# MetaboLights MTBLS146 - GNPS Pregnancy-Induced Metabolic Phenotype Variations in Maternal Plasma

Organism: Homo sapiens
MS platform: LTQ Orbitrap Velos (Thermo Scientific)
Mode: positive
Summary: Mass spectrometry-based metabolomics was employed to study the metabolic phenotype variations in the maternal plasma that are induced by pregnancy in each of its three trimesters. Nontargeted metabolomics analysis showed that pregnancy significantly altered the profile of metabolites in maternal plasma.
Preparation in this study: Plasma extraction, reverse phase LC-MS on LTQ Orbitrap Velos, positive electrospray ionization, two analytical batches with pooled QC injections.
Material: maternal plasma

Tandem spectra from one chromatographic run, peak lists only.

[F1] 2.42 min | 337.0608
132.0550 7
138.0991 6
146.0822 4
160.1078 4
175.1109 26
178.1045 3
203.0927 100
204.0247 70
217.0892 64
221.0990 13
233.1055 22
235.1609 3
247.1115 94
275.1366 6
279.1481 63
291.1099 15
293.1465 12
319.1826 3

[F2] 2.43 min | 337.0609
132.1210 7
138.0920 7
146.0754 4
160.0897 3
175.0854 23
178.0326 5
203.0844 100
204.0200 70
217.0629 67
221.0566 11
233.0781 19
247.0829 93
275.1329 8
279.1139 64
291.1036 15
293.1598 11

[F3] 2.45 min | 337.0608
132.0812 8
138.1239 7
146.1030 5
160.1235 4
175.1382 23
178.0869 4
203.1340 100
204.0686 70
217.1169 69
221.1378 13
233.1301 21
235.0240 4
247.1561 95
275.1517 7
277.1612 3
279.1712 65
291.1480 16
293.1494 12

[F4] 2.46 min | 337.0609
132.0186 8
138.0813 7
146.0632 4
160.0680 3
175.0541 24
178.0245 4
203.0809 100
204.0146 73
217.0712 65
221.0717 12
233.0858 20
235.0958 4
247.1102 99
275.1265 7
277.1510 4
279.1146 69
291.0902 14
293.1299 12

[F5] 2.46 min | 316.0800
154.1561 24
156.1789 16
163.2053 8
183.1146 8
195.1209 17
199.1593 5
207.1449 9
211.1356 30
213.1660 8
225.1398 16
239.1436 100
240.1638 4
253.2001 32
255.2486 10
256.2543 41
258.1443 13
271.1669 32
297.1541 4

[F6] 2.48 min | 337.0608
132.0206 7
138.0833 7
146.0657 4
160.0746 4
175.0803 22
178.0422 4
203.0964 100
204.0192 70
217.0846 66
221.0835 11
233.0923 21
235.1131 3
247.1059 97
275.1154 7
279.1344 65
291.1067 15
293.1143 12
319.0574 3

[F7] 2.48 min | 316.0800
136.1811 17
138.1733 31
154.1207 22
156.1603 16
163.1865 9
168.1559 7
183.0716 10
195.1337 19
207.1320 9
211.1303 29
213.1479 8
225.1590 16
239.1486 100
253.2136 29
255.2402 10
256.2407 41
258.1901 17
271.1677 34

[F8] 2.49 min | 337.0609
132.0775 8
138.0796 8
146.0233 5
160.0349 4
175.0836 23
178.1241 5
203.0851 100
204.0074 72
213.0412 3
217.0860 66
221.0805 12
233.0801 19
235.1876 3
247.0836 92
275.1306 7
279.1257 66
291.1074 15
293.1185 12

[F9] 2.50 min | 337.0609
132.0316 7
138.1081 6
146.0583 4
160.0779 3
175.0496 25
178.1201 4
203.0940 100
204.0182 70
217.0843 69
221.0616 13
233.0702 19
235.1155 4
247.1068 92
275.1542 6
279.1437 64
291.1022 16
293.1535 13
319.0881 3

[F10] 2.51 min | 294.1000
132.0699 19
133.0802 12
160.0631 100
161.0362 95
247.1293 5
248.1298 15

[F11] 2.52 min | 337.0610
132.0543 8
138.0977 7
146.0518 4
175.0907 22
178.0619 4
203.1461 100
204.0549 73
217.0778 62
221.1873 12
233.0970 20
235.1469 4
247.1341 96
275.1353 8
279.1755 63
291.1194 14
293.1689 12
319.2723 3

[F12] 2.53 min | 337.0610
132.0811 7
138.1068 7
146.0786 4
175.1049 23
178.0553 4
203.1267 100
204.0443 69
217.1165 63
221.1160 12
233.1202 20
247.1279 94
275.1445 6
277.1293 3
279.1523 64
291.1277 16
293.1762 11

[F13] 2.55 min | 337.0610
132.0460 8
138.0740 7
146.0562 4
160.0258 4
175.0564 23
178.1051 4
203.0764 100
204.0212 73
217.0677 66
221.0714 13
233.0547 20
235.1105 3
247.0816 95
275.1154 7
277.0952 3
279.1098 63
291.0883 15
293.1643 12

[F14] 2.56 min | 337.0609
132.0281 8
138.0824 6
146.0264 4
160.0610 4
175.0526 22
178.0312 4
203.0857 100
204.0252 70
217.0654 64
221.0697 12
233.0822 18
235.0671 3
247.1163 91
275.0855 7
279.1193 63
291.1162 15
293.1202 12

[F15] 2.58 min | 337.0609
132.0485 8
138.0923 8
146.0610 5
160.0762 3
175.0636 23
178.0230 4
203.0887 100
204.0073 74
217.0840 66
221.0944 13
233.0748 20
235.1378 4
247.0841 98
275.1377 7
277.1057 3
279.0983 63
291.0935 15
293.1119 12

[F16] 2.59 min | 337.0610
132.0885 7
138.1276 8
146.0499 4
160.1122 3
175.1149 22
178.0509 4
203.1028 100
204.0354 72
217.0986 64
221.1278 12
233.0952 20
235.1400 3
247.1311 96
275.1685 6
279.1625 64
291.1529 14
293.1578 12

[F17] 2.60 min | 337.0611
132.0466 7
138.1047 7
146.0720 5
160.1007 4
175.0678 23
178.0334 5
203.0992 100
204.0320 75
217.0716 68
221.0825 13
233.0751 20
235.1115 4
247.1112 94
275.1053 7
279.1228 63
279.7242 4
291.1064 15
293.1263 12

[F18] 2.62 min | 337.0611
132.1172 8
138.1618 7
146.0947 4
160.1429 3
175.1194 22
178.1138 4
203.1453 100
204.0641 68
217.1326 64
221.1242 11
233.1319 20
235.1446 4
247.1578 93
275.1837 7
277.1624 4
279.1824 64
291.1739 13
293.1801 14

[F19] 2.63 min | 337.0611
132.0622 8
138.1383 7
146.0938 5
175.0909 24
178.0381 4
203.1203 100
204.0416 74
217.1002 63
221.1329 12
233.1083 20
235.1181 3
247.1606 95
275.1611 8
279.1592 63
291.0962 14
293.1625 12

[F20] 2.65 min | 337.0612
132.0597 7
138.1095 7
146.0519 4
160.1554 4
175.0976 23
178.0642 4
203.1109 100
204.0274 72
217.0940 67
221.0872 10
233.1058 21
235.0695 3
247.1095 96
275.1310 7
279.1204 69
291.1075 15
293.1310 13
319.1825 4

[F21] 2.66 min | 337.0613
132.0884 7
138.1537 7
146.1042 4
160.1064 4
175.1225 24
178.0545 4
203.1557 100
204.0704 68
217.1141 67
221.1406 12
233.1387 21
247.1425 96
275.1866 8
279.1420 67
291.1340 15
293.1747 13
319.2593 3

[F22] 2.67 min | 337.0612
132.0867 8
138.1199 7
146.0630 5
160.1210 4
175.1079 25
177.9984 5
203.1186 100
204.0476 71
217.1246 70
221.1094 12
233.1219 22
235.1433 3
247.1101 97
275.1434 7
279.1266 65
291.1280 15
293.1640 14

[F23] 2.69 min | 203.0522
72.0884 7
100.1134 27
113.0686 6
125.1299 30
128.1680 5
131.0143 8
135.1312 5
143.0979 43
157.1195 28
158.1717 36
159.1951 20
161.1983 11
167.1362 9
172.2214 63
173.1962 6
175.1705 45
185.2068 100
186.2212 11

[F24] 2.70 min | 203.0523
115.1469 16
116.1091 26
118.1477 21
119.1605 8
125.1395 14
126.1490 12
131.1229 9
133.1741 29
143.1599 28
150.0189 17
157.0911 16
159.1899 17
161.1785 20
171.1019 7
172.1431 64
175.1090 26
185.1092 100
186.1117 8

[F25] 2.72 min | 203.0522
100.1104 32
115.1299 11
116.0869 43
118.0943 22
129.0883 18
133.0616 23
143.0274 25
150.0990 12
157.1891 20
158.1445 30
159.0589 16
160.0443 19
161.1877 15
171.1077 11
172.1091 65
175.1887 18
185.0352 100
186.1377 12

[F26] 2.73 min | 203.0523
113.0697 6
115.1381 8
116.1341 23
118.1251 19
131.0513 13
133.1736 18
143.1088 27
147.1734 6
150.0853 6
157.0934 16
158.1372 29
161.2088 7
171.1685 7
172.1560 32
175.0285 30
184.1672 8
185.1887 100
186.1302 13

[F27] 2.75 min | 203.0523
88.1092 13
100.1336 33
116.1347 35
121.0937 9
130.0452 9
131.0779 10
133.1425 19
143.0638 62
147.0981 12
150.0706 13
157.1556 39
158.1111 46
159.1185 16
160.0839 21
172.1173 45
175.0996 25
184.1262 8
185.0452 100

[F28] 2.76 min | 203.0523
83.1112 8
88.0804 8
113.1502 12
115.1534 12
118.0967 17
125.0537 16
129.1284 8
131.1535 10
143.1608 40
149.8375 12
157.0450 24
158.1462 47
159.1756 26
167.2012 9
172.1422 53
175.1092 24
185.2202 100
186.1902 12

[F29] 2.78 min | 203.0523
111.1246 6
116.1383 29
118.1407 30
129.1402 9
133.1430 30
143.0683 40
149.0591 6
150.1178 8
156.9884 29
158.1827 17
159.1407 21
160.1387 12
161.1546 13
171.0105 5
172.1897 66
175.0816 31
185.1432 100
186.2289 6

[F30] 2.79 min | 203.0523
70.0658 5
113.1262 4
128.1470 4
130.1606 5
131.1591 14
143.1674 32
147.1891 9
150.1761 16
157.0879 42
158.1620 27
159.0939 18
171.1677 3
172.0949 44
173.0035 6
175.0679 29
184.1486 4
185.1398 100
186.2089 16

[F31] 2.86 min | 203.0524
88.1117 9
100.1172 44
116.0971 31
118.0650 15
121.1380 7
125.1256 24
131.1093 10
143.1247 45
150.1251 8
157.0248 16
158.1487 29
159.1800 13
160.0324 7
161.1929 8
172.1075 23
175.0861 34
185.0785 100
186.0913 9

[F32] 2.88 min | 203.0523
100.0862 53
116.1462 22
118.1419 15
125.1631 28
126.1216 18
129.1202 12
131.0655 11
133.1416 12
143.1100 53
147.1614 14
150.0875 10
156.9870 28
158.0880 20
159.0625 16
160.1761 13
172.1279 21
174.9970 43
185.0735 100

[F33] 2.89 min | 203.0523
88.1234 11
116.1092 32
118.0960 10
126.1459 20
130.1233 6
133.1479 13
143.0505 35
150.0925 10
157.0347 29
158.0987 17
159.0848 10
160.1320 9
167.1260 10
171.1049 13
172.1171 28
175.0557 45
185.1197 100
186.1834 8

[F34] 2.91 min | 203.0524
100.1176 56
116.0733 17
118.1237 11
125.0821 25
126.1464 21
129.1571 11
130.1526 7
133.1267 17
143.1049 30
150.0531 9
157.0773 17
158.1825 16
159.1288 12
160.0779 13
161.1548 11
172.1187 34
175.0685 42
185.0660 100

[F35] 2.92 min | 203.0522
100.0384 26
116.0593 14
125.0480 17
129.0670 9
131.1084 9
133.1352 11
134.9538 7
143.0976 30
147.0919 9
150.1401 8
157.0005 20
158.1521 8
159.0875 13
160.0887 6
161.1794 10
175.0377 29
185.1016 100
186.1550 10

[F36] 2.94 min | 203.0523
100.1352 62
117.9964 10
119.1335 10
125.1386 27
135.1360 9
143.0859 38
147.1603 10
150.0838 12
157.0745 33
158.1270 31
159.1489 17
160.1585 16
161.1881 10
171.0870 16
172.1343 38
175.1338 35
185.1364 100
186.0846 17

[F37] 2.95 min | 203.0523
121.1159 7
126.1645 9
131.0919 6
133.1726 10
135.1614 9
143.1196 29
145.0764 8
149.9429 5
157.0795 29
158.1940 15
159.0975 14
160.1664 10
161.2075 11
171.1534 8
172.1182 17
175.1778 31
185.0864 100
188.0976 5

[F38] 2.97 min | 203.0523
88.0980 12
100.1371 28
116.0942 27
118.1327 16
125.1422 17
126.1174 14
129.1251 9
143.1414 30
147.1382 13
157.1468 25
158.1871 10
159.1288 24
161.1946 10
171.0577 9
172.1585 26
175.0689 43
185.0945 100
186.1022 10

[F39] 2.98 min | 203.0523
88.1255 9
116.0799 14
118.0803 19
125.1496 13
126.1688 10
133.1272 24
143.1603 38
147.1812 12
150.1347 8
157.0432 26
158.1319 27
159.1219 24
160.0587 14
161.2023 11
172.2125 19
175.1774 31
185.0898 100
186.1160 9

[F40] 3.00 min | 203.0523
100.1184 34
116.0455 18
125.1233 22
126.1697 17
129.1388 10
131.0959 14
133.1285 30
135.0886 10
143.0246 45
150.0942 18
157.0081 42
158.1479 15
159.1414 27
160.1451 11
161.1579 14
172.1946 29
175.0821 51
185.0781 100

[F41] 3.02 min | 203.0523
100.0615 35
118.0529 21
125.1674 12
126.1263 21
131.1705 14
133.1012 23
143.0948 41
147.1725 13
150.1167 22
157.0432 68
158.1857 21
159.0410 25
160.0878 23
161.1481 29
171.0408 16
172.1350 14
175.1353 53
185.0689 100

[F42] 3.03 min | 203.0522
100.1280 21
116.1565 20
118.1588 19
125.1476 17
126.1412 15
129.1588 17
131.0930 28
133.1219 20
143.0915 43
150.0662 19
157.0872 49
158.1239 32
159.0416 22
160.0888 19
171.0544 13
175.0815 44
185.0871 100
186.0654 15

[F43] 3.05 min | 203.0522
100.1244 22
116.1495 16
121.1366 12
125.0543 11
129.1609 15
133.1109 23
143.1615 30
147.1398 11
150.0899 16
157.0831 41
159.1947 25
160.0575 24
161.2098 24
171.1549 20
172.1526 22
175.0732 48
185.0411 100
186.2129 12

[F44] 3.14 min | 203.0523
100.1314 17
116.1569 15
118.1541 11
129.1678 11
131.1621 17
143.0473 26
157.0009 33
158.1501 22
159.1082 30
160.1555 9
161.1383 17
171.1326 14
172.2015 26
173.1840 8
175.1045 51
185.1031 100
186.2257 9
187.2113 6

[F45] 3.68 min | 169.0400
123.0961 5
127.0482 7
137.0512 4
141.0640 100
142.0471 6
151.0982 17
152.0986 37

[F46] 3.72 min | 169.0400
109.1260 4
111.0639 3
123.1180 7
125.0462 8
126.0512 9
127.0542 10
133.0922 3
137.0261 5
141.0353 100
142.0404 3
151.0605 21
151.9977 38

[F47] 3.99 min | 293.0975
86.1206 3
114.1494 3
132.1585 100
247.1021 64
275.1980 4

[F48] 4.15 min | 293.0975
132.1365 100
247.1227 71
249.0633 4
275.1761 5

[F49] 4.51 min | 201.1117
101.0941 4
111.1075 28
129.0765 96
147.0804 6
165.1688 3
169.0947 6
183.1000 100

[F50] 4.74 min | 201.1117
101.0872 4
111.0783 29
129.0947 98
147.0660 8
168.9954 7
183.1013 100

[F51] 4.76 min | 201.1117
101.1184 4
111.0938 31
129.0954 100
147.0393 7
156.9762 3
169.0188 7
183.1283 99

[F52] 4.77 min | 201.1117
101.0850 4
111.0856 29
129.0438 95
147.0819 7
168.9740 6
183.0655 100

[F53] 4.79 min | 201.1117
111.1229 30
129.1244 100
147.1189 8
155.0665 3
169.0512 7
183.1001 100

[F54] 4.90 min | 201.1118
101.1320 4
111.0840 30
129.1032 100
147.0866 7
155.1315 3
157.0094 3
165.1337 3
169.0070 7
183.1074 99

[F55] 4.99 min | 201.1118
101.1405 4
111.1016 29
129.1041 97
147.0938 6
169.0268 8
183.1120 100

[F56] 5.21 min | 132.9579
86.1002 56
87.0892 51
88.0819 11
89.0056 100
89.9737 7
91.0300 7
97.0747 7
101.0318 8
105.0810 13
114.9763 18

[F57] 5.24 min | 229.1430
83.1011 4
111.0796 6
129.1032 32
141.1408 4
142.0894 7
147.0706 39
193.1848 12
211.1313 100

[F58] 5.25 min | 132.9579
88.0341 11
88.9991 100
90.0327 5
105.1441 20
115.0441 24

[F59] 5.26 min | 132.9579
87.1098 50
88.9939 100
90.1240 6
97.0716 8
101.0531 8
105.0870 18
115.0066 25

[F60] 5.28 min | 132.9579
86.1169 48
87.1127 48
88.0216 11
88.9902 100
91.0941 6
97.0624 5
101.1106 7
105.0827 17
115.0014 23

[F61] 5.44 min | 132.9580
73.0398 4
87.0950 37
88.0890 11
88.9820 100
90.0855 5
97.1224 8
101.0124 7
105.0439 17
114.9666 28
116.1376 4

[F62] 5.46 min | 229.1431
83.1102 4
111.0870 7
129.1034 33
141.1555 4
142.1507 7
147.0946 40
193.1273 11
211.1555 100

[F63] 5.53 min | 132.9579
86.1020 33
87.0800 31
88.0157 11
88.9938 100
97.0773 10
101.0895 7
105.0854 19
114.9958 30

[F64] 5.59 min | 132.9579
87.0793 36
88.0440 12
88.9857 100
90.0466 5
91.1066 7
97.1133 11
101.1046 5
105.0957 20
115.0106 37

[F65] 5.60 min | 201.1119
101.0852 3
111.0936 29
129.0518 100
147.0551 7
169.0057 8
183.0927 93

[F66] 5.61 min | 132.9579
73.0926 4
86.1219 37
87.1066 36
88.0364 11
88.9831 100
90.0352 5
91.0295 6
97.0490 10
101.0855 5
105.0587 20
114.9961 36

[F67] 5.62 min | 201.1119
101.1180 4
111.0822 30
129.1000 100
147.0934 7
154.9821 4
169.0103 7
183.0872 100
184.9767 4

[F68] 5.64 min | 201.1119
101.0822 3
111.0951 26
129.0953 93
147.0473 6
168.9925 8
183.1008 100
184.9252 4

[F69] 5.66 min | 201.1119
101.1060 4
111.0922 29
129.0735 96
147.0844 7
154.9952 3
168.9816 7
183.1013 100
184.9448 3

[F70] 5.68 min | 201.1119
101.1196 4
111.0583 30
129.0624 98
147.0207 7
168.9846 7
183.0759 100

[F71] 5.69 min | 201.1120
101.0907 4
111.0977 29
129.0744 100
147.0782 6
155.0006 3
157.0310 3
168.9854 8
173.1082 3
183.0897 97

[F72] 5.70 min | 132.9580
73.0260 6
87.0845 36
88.0518 13
88.9804 100
90.0118 6
91.0564 6
97.0496 8
101.0892 5
105.1137 23
114.9750 37

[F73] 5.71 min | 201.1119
101.1054 4
111.1042 30
129.0521 94
147.0479 7
155.0234 3
157.0751 3
168.9789 8
183.0412 100

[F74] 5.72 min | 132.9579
73.0179 4
87.1138 41
88.0401 14
88.9876 100
90.0034 4
97.1179 9
101.0996 4
105.0845 23
115.0047 42
